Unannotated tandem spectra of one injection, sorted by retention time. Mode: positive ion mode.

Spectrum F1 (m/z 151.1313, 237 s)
151.1313 265
149.0566 64
137.1064 72
136.1052 90
135.1038 999
134.0974 428
120.0783 99
108.0774 70
95.0784 64
94.0697 65

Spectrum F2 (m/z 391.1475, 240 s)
389.1786 856
369.0163 833
349.0014 999
330.0950 785
306.9951 785
229.9249 761
193.0058 868
184.9410 773
149.0248 833
136.9806 809

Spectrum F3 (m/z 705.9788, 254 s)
705.9730 205
645.0002 272
644.0097 999
643.6784 127
582.0214 166
555.4755 175
461.0165 129
365.4153 122
337.0448 150
289.9412 134

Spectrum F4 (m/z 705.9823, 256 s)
684.1328 140
645.0184 210
644.0099 999
615.1305 114
602.0154 219
522.4487 116
413.4073 124
393.9515 126
370.2703 151
288.0465 126

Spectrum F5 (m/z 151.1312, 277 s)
151.1295 195
148.9594 83
136.1095 82
135.1041 999
134.0959 605
132.0039 166
122.0984 160
120.0794 94
107.0742 66
104.0542 84

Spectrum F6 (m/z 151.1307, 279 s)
151.1315 161
137.1110 38
136.1065 95
135.1040 999
134.0953 285
133.0862 39
120.0803 152
118.0650 41
110.0060 39
108.0795 42

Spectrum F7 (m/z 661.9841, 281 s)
661.9830 139
659.9828 999
641.4938 166
640.9999 105
479.9357 113
466.9450 115
454.8878 115
349.9614 118
330.1059 115
329.0798 111

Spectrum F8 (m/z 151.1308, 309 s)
151.1307 188
136.1072 140
135.1605 45
135.1397 52
135.1031 999
134.9408 47
134.0972 524
120.0807 92
107.0715 69
94.0662 47

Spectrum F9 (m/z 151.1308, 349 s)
151.1299 193
136.1068 152
135.1036 999
134.0957 248
132.0046 49
122.0937 28
121.0870 30
120.0795 218
120.0484 43
110.9725 31

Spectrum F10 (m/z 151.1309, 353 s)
151.1306 270
137.1134 52
136.1092 57
135.1041 999
134.0964 254
132.0036 67
120.0797 156
110.9746 48
108.0816 48
91.0526 51

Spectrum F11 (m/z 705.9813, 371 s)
705.9785 209
682.4164 105
669.4501 127
654.0455 133
645.0045 185
644.0109 999
599.8320 103
594.8560 101
564.2105 129
541.9007 99

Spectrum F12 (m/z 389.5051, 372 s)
349.0872 692
336.1065 897
328.2609 717
327.8752 717
311.0023 999
299.1253 897
255.9758 845
205.9367 794
162.9180 730
149.0251 819

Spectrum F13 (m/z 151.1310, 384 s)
151.1302 490
148.1130 49
136.1062 68
135.1040 999
134.0959 445
122.0981 78
120.0822 186
118.0646 63
108.0754 49
104.0522 48

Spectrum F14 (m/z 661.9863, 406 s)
659.9818 999
659.0071 148
607.4794 146
581.3042 137
571.5853 141
525.4648 164
446.8757 125
382.0622 164
375.0729 125
291.9509 121

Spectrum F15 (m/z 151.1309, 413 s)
151.1317 183
136.1070 63
135.1035 999
134.0974 295
132.0093 30
120.0812 100
118.0669 46
107.0764 35
106.0614 58
60.0192 31

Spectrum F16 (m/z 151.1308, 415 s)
151.1298 289
148.1179 49
136.1071 182
135.1039 999
134.0970 517
120.0816 127
118.9672 50
110.0077 80
107.0743 61
105.0228 58

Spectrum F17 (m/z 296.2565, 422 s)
296.2546 999
276.9849 79
265.2606 79
264.1662 76
257.2433 106
256.9607 75
251.9430 72
250.9348 70
158.9041 75
120.0441 74

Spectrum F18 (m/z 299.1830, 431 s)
299.1829 999
268.0001 101
267.2578 96
266.0066 93
258.9552 99
257.2501 212
231.1397 95
225.1488 80
210.2227 95
207.0291 79

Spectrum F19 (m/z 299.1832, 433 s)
299.1826 999
297.1881 90
285.0484 69
273.0411 60
257.2484 126
257.0660 60
238.2311 62
197.1364 76
157.0980 60
110.1000 74

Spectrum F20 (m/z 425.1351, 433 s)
425.1364 999
395.6959 244
314.2009 200
310.9217 187
306.9933 165
295.1972 209
288.9797 187
264.9043 181
242.9324 171
205.8853 181

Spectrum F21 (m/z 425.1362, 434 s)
425.1349 999
402.0314 115
384.0137 140
332.9579 138
323.2180 124
296.2068 132
295.1882 119
291.1014 136
158.9944 126
154.9328 124

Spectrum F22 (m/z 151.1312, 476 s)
151.1314 218
148.1082 36
136.1077 160
135.1044 999
134.0970 325
132.0047 25
122.0948 27
120.0794 120
108.0816 31
103.0583 22

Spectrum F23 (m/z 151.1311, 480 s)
151.1307 245
136.1077 144
135.1040 999
134.0964 366
132.0024 24
122.0949 23
122.0629 26
120.0790 135
118.0624 49
93.0677 35

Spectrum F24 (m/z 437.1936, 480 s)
437.1935 999
384.9656 112
377.8956 109
354.2111 89
335.0783 99
305.9235 102
301.1525 96
280.9871 99
226.1921 122
202.9487 94

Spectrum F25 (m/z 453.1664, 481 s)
453.1658 999
451.3676 123
440.3745 108
413.2700 128
407.9428 134
308.8477 156
298.0249 108
237.0070 106
211.9982 110
203.0935 115

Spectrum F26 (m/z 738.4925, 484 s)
643.9951 138
484.9848 74
447.9829 81
439.1991 76
438.1977 206
437.1925 999
425.2995 64
366.9996 78
214.0169 64
158.9041 77

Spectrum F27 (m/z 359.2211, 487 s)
359.2184 999
357.2016 367
353.0024 162
318.9457 122
310.9988 143
281.0539 145
275.9458 124
243.9290 160
230.1906 130
216.1505 124

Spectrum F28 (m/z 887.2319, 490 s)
832.9038 69
763.0789 63
644.0080 178
619.0662 62
520.0499 92
416.9070 80
394.1809 63
267.2094 261
266.2087 999
265.1018 70

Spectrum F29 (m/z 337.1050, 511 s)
337.1038 999
334.9472 119
317.1001 121
297.0602 115
277.2134 106
275.1100 123
273.2218 121
230.9551 110
177.1597 125
167.9916 115

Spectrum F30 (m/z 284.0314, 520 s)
284.0298 999
269.1286 127
258.0753 132
224.0411 270
218.9715 134
199.0439 143
180.9519 130
150.0253 136
139.1085 139
124.0219 322

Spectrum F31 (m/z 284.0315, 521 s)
284.0291 999
271.1599 51
264.0336 51
257.0190 248
226.0393 57
225.0456 123
224.0420 167
128.0651 57
124.0211 258
109.0094 53

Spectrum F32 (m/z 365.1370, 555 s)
365.1349 999
361.2425 143
284.9543 212
259.1442 215
231.9422 163
230.1936 159
216.1475 150
210.1852 163
192.8815 156
176.0225 132

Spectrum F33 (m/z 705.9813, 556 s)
645.0093 121
644.0112 242
632.4079 105
624.9578 102
519.0248 116
367.1392 214
366.1385 199
365.1363 999
234.1479 103
184.0755 271

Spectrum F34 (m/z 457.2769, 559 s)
457.2759 999
455.5123 74
427.7204 76
393.1899 97
373.4213 87
316.2468 80
314.1621 118
239.1782 91
219.0010 74
179.9440 76

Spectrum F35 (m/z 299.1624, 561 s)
299.1618 999
297.1392 105
294.9647 112
282.9489 100
277.1208 130
271.1436 120
258.2711 171
223.1406 98
197.1308 116
100.9993 137

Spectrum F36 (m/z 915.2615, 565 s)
850.8623 30
645.0073 64
644.0095 289
528.1919 27
340.9326 25
296.2467 38
295.2411 253
294.2401 999
289.1657 28
177.1094 30

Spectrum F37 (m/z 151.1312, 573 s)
151.1315 228
136.1067 66
135.1044 999
134.0962 232
133.0725 21
121.0854 34
120.0804 83

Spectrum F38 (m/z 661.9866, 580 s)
659.9837 131
658.9982 108
641.9986 116
605.8719 103
562.8125 104
508.8782 99
366.1381 207
365.1350 999
336.0192 104
319.1628 108

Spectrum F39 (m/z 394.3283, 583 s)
394.3273 999
392.3121 184
382.8992 113
361.3940 115
356.9584 213
337.1802 117
259.0194 132
247.9428 142
184.0708 123
168.9527 127

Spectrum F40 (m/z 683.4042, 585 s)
683.4083 239
554.9363 184
371.7617 142
366.1385 206
365.1356 824
343.2119 142
342.2122 162
341.2086 999
278.1819 149
179.0295 140

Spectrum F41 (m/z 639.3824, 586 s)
639.3870 167
637.3322 75
636.4620 72
615.8172 77
453.7003 74
365.1377 81
357.8537 75
342.2174 105
341.2083 999
337.1086 85

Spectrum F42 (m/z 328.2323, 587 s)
328.2304 999
326.2152 353
314.1727 283
310.3063 313
286.2863 298
285.2803 472
272.8766 273
262.9229 263
221.9234 268
117.0905 308

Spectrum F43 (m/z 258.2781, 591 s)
258.2777 999
240.2751 151
236.9427 139
192.9977 137
173.1301 144
145.1249 129
131.0849 175
119.9438 187
107.0475 149
103.0740 165

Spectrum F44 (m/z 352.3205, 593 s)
338.9915 999
330.9999 909
318.9636 794
278.9559 909
264.2698 756
254.0944 999
176.9453 858
158.9518 973
110.1042 781
109.0999 871

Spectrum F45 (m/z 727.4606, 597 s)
727.4576 999
656.8125 103
627.9219 112
589.5482 149
524.0974 96
425.1478 113
360.9553 98
332.9544 123
302.9236 96
301.1493 120

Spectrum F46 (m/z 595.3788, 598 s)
595.3774 999
558.2560 147
493.1448 129
491.8905 134
441.0807 160
331.1629 114
317.2173 114
303.1454 140
291.9782 134
173.0934 177

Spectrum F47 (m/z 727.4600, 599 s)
727.4566 999
644.9366 86
638.4081 77
578.8598 72
542.4987 87
540.9284 79
529.0569 80
429.8634 70
414.0149 72
141.0116 102

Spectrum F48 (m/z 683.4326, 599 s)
683.4318 999
672.2081 76
644.0048 101
496.8952 68
432.9223 77
392.3025 70
365.1275 95
344.1963 72
243.0999 70
219.1394 68

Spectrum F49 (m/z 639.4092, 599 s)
639.4036 999
628.0215 61
546.1948 62
402.3867 67
337.1729 67
337.0991 57
271.1488 73
211.1646 59
168.1130 63
156.0794 65

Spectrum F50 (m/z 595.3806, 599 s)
595.3796 999
564.3384 67
434.8499 64
325.1997 68
315.2142 61
230.1001 65
216.0569 66
189.0424 66
184.0734 77
180.9252 67

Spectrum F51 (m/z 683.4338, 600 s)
683.4293 999
644.0141 43
638.9561 43
586.1462 48
359.1123 44
354.2524 43
303.2249 54
261.1022 46
254.1007 45
207.0291 44

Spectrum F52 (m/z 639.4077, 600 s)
639.4101 999
636.0316 84
484.9104 77
467.0700 80
370.3279 72
338.3469 74
327.2316 78
283.1129 99
169.0872 131
127.0357 73

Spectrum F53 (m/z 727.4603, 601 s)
727.4580 999
725.1505 33
722.6713 33
683.9092 30
604.9264 38
582.0193 33
426.3220 34
407.3158 43
343.2847 33
111.1172 33

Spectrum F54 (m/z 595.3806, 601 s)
595.3826 999
579.1373 63
509.2722 62
483.1239 60
458.9207 69
377.8531 82
343.2257 68
327.2248 165
230.1132 64
141.0540 61

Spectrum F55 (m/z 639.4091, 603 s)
639.4074 999
584.8939 24
553.3017 34
513.2718 29
493.6529 32
451.8834 25
337.1055 66
328.2304 40
327.2274 34
216.9206 24

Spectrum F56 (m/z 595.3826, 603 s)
595.3806 999
593.2697 38
509.2754 47
328.2354 50
280.3303 33
200.0944 32
199.0930 32
184.8843 32
113.0556 35
112.0485 32

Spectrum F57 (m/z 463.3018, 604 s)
463.3018 999
444.2880 113
440.3494 143
420.2296 111
413.7273 99
377.1922 105
362.8519 113
327.2289 111
111.0396 135
101.9476 111

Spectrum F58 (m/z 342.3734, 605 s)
342.3713 999
323.1965 110
313.1751 125
311.3113 126
310.3100 226
245.9443 130
230.2518 110
205.0096 108
188.9192 114
174.1820 200

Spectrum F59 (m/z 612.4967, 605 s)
589.9589 90
579.2668 76
567.2970 104
552.6836 89
424.1839 70
328.2298 307
327.2286 999
325.2116 148
308.2607 110
233.0681 79

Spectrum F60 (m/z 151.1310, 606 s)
151.1297 250
148.1096 25
136.1060 183
136.0645 26
135.1042 999
134.0965 422
121.0853 29
120.0795 102
118.0789 29
107.0738 29

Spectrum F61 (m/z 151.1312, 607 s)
151.1302 263
136.1068 103
135.1040 999
134.0964 323
120.0816 116
115.0557 22
94.0759 25

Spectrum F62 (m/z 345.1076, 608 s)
345.1065 999
343.2206 33
321.2140 18
320.2659 22
314.1516 20
293.6845 25
283.2336 21
278.9460 19
156.1366 145
117.0690 18

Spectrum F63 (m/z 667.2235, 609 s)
348.0999 26
347.1026 115
346.1084 165
345.2429 24
345.1058 999
157.1395 22
156.1370 120
100.0757 23

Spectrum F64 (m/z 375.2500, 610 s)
375.2510 999
345.6599 75
327.3386 89
326.3436 65
313.2034 93
290.9283 57
175.9169 67
163.0121 55
148.0985 69
124.9849 69

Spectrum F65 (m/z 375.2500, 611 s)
375.2516 999
327.3422 51
283.9709 54
256.9320 48
256.0046 55
224.9041 61
214.1043 49
205.0865 73
159.1275 61
113.9504 51

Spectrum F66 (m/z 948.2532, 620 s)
772.3706 85
723.8382 99
644.0107 141
330.2609 227
329.2489 97
328.2332 308
327.2296 999
326.2146 80
325.2193 111
240.9172 106

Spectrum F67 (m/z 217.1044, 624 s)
217.1046 999
176.1228 78
175.9960 125
174.9915 105
172.0945 125
165.0076 142
133.9716 118
133.0242 100
119.0475 82

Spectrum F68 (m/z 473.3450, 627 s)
473.3434 999
470.2715 151
431.2594 137
357.0713 149
356.3571 137
291.1050 137
267.2059 137
229.9342 149
191.9918 208
130.9665 151

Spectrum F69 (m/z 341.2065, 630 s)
341.2026 999
317.1606 483
301.2012 500
256.1766 448
242.9201 457
235.9299 542
211.0981 586
163.0731 542
159.1225 500
118.9998 560

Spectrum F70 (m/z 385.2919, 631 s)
385.2910 999
327.2298 148
319.9917 107
314.9988 145
301.9131 101
284.1521 112
267.8732 107
238.9013 104
220.9521 122
216.1384 112

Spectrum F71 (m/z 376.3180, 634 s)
376.3181 999
309.0438 92
295.1974 90
256.9258 104
239.9823 133
228.9033 121
216.9326 90
210.9709 95
183.1216 90
132.0071 104

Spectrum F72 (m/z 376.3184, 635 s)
376.3153 999
374.7958 73
332.9800 94
305.9518 71
289.1728 69
274.1572 78
212.0477 98
167.9918 82
149.0301 78
145.1010 75

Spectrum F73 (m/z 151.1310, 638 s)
151.1296 85
148.1105 23
136.1080 81
135.1043 999
134.0968 313
122.0956 30
120.0800 88
106.0655 23

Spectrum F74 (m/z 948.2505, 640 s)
858.8053 128
645.0261 157
644.0005 302
446.7666 128
327.2269 245
326.2202 143
325.2122 131
324.2780 233
323.2737 557
322.2698 999

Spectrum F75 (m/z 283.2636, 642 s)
283.2633 999
268.3005 46
247.2511 86
230.9920 92
139.1134 52

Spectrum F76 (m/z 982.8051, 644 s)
685.5270 194
684.5253 591
683.5221 864
638.5232 199
637.5165 306
402.2503 235
385.2432 392
384.2424 999
356.2474 238
338.2370 566

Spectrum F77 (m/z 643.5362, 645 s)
623.5287 592
595.3422 309
576.3874 318
480.1458 416
345.2459 382
343.2212 999
341.2411 318
341.2160 357
322.2744 456
120.9618 314

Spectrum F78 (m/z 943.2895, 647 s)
894.2503 45
851.4374 45
826.0489 45
644.0123 210
543.8623 48
490.8846 52
416.9721 44
325.2133 41
323.2748 211
322.2702 999

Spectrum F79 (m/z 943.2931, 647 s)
787.2985 29
645.0314 46
644.0114 155
511.1748 28
503.1523 28
470.8930 26
327.2277 39
324.2788 35
323.2739 231
322.2726 999

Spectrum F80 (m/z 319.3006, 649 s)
301.2185 728
276.9289 785
272.1343 699
233.1047 999
217.1877 799
211.1734 970
174.0899 757
167.9712 970
137.9631 842
135.0520 942

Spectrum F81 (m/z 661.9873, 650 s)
661.9884 101
659.9879 999
521.4584 96
497.3703 112
365.1351 261
361.0840 127
331.2210 103
323.2769 100
232.9042 122
172.1152 96

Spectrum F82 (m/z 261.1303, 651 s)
261.1297 999
259.2757 197
256.0493 101
222.1843 86
210.9276 101
207.0350 92
206.1054 100
189.9959 101
173.0830 105
139.8866 98

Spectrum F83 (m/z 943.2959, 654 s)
859.5110 99
819.8145 92
645.0184 136
644.0089 207
370.9296 99
323.2733 361
323.1980 101
322.2703 999
270.9699 90
258.0402 97

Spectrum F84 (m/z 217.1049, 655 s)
217.1034 999
211.0171 78
204.0164 100
136.9225 110
135.1074 106
131.0029 112
128.0629 100
122.0169 99
101.9476 131

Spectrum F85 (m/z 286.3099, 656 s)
286.3090 999
284.2948 115
268.3034 95
262.9355 95
211.1502 105
195.8728 93
171.1197 109
145.1010 117
141.8874 98
139.1086 96

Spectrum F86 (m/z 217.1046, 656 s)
217.1023 999
215.2592 78
215.1570 70
202.9972 129
174.0768 140
133.0886 131
132.9325 93
123.0921 138
103.9650 102
97.9940 99

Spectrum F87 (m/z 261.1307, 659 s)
261.1318 999
259.2791 110
170.9661 131
167.9660 133
164.1525 145
144.9668 96
143.0871 102
135.1028 93
129.0242 127
101.9557 110

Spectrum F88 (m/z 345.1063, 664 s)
345.1062 999
343.2138 155
340.0186 135
335.0023 148
312.9782 142
302.2245 151
206.8862 142
156.1399 261
135.0080 164
105.0372 131

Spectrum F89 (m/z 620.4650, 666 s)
558.0167 440
540.0027 999
477.9905 420
475.9904 358
457.9837 229
455.9872 305
415.9710 207
413.9772 212
393.9688 323
331.9531 286

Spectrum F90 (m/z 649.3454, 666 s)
376.2601 156
347.0955 136
346.1073 117
345.3199 112
345.1047 999
327.2286 156
300.0005 103
271.2355 118
156.1403 160
120.0769 112

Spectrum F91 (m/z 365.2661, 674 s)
365.2656 999
363.2619 54
342.2388 58
327.2231 57
309.2207 62
285.1462 76
266.8809 49
167.9738 55
147.0132 48
115.0900 63

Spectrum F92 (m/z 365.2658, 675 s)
365.2659 999
362.7538 40
356.2297 39
355.7753 40
323.1969 37
319.1559 41
308.2083 37
303.1838 42
181.0539 42
177.0408 47

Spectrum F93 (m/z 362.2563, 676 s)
323.2542 730
315.2357 692
307.1960 794
304.2555 666
299.0775 999
251.0457 833
194.0098 730
184.9495 692
164.9287 653
115.0345 692

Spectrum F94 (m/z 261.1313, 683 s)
261.1289 999
259.2826 122
258.0243 112
230.0942 131
222.9505 112
220.1010 123
205.9883 95
203.1475 171
197.9729 85
116.0505 84

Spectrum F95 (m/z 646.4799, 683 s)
646.4734 190
644.0067 999
622.0363 121
505.4413 236
441.0808 113
376.2658 113
359.3200 147
333.2871 125
322.2144 248
271.2262 277

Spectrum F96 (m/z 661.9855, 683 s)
661.9781 274
660.4338 138
659.9846 999
640.9654 128
556.1516 138
514.8217 159
398.8933 128
351.2064 119
349.2659 119
332.8855 122

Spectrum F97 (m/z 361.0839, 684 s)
359.2069 91
339.2337 103
278.2878 92
272.0589 89
255.2602 97
215.0928 86
173.1199 292
172.1148 999
116.0544 177
101.9517 111

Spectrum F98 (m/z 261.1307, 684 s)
261.1305 999
259.0932 111
248.1436 99
238.0624 87
227.0703 84
219.9653 96
211.1560 122
198.9584 101
125.0918 84
120.0137 92

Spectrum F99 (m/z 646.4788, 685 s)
646.4809 152
644.0141 999
507.4722 156
362.0854 171
361.0815 325
279.9775 135
271.2318 201
240.2290 165
172.1155 201
108.0673 145

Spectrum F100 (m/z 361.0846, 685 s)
361.0839 142
238.0932 21
174.1099 65
173.1196 136
172.1154 999
116.0534 126

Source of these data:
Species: Veillonella oral taxon 158
Mass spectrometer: maXis
Material: biofilm extract
Study: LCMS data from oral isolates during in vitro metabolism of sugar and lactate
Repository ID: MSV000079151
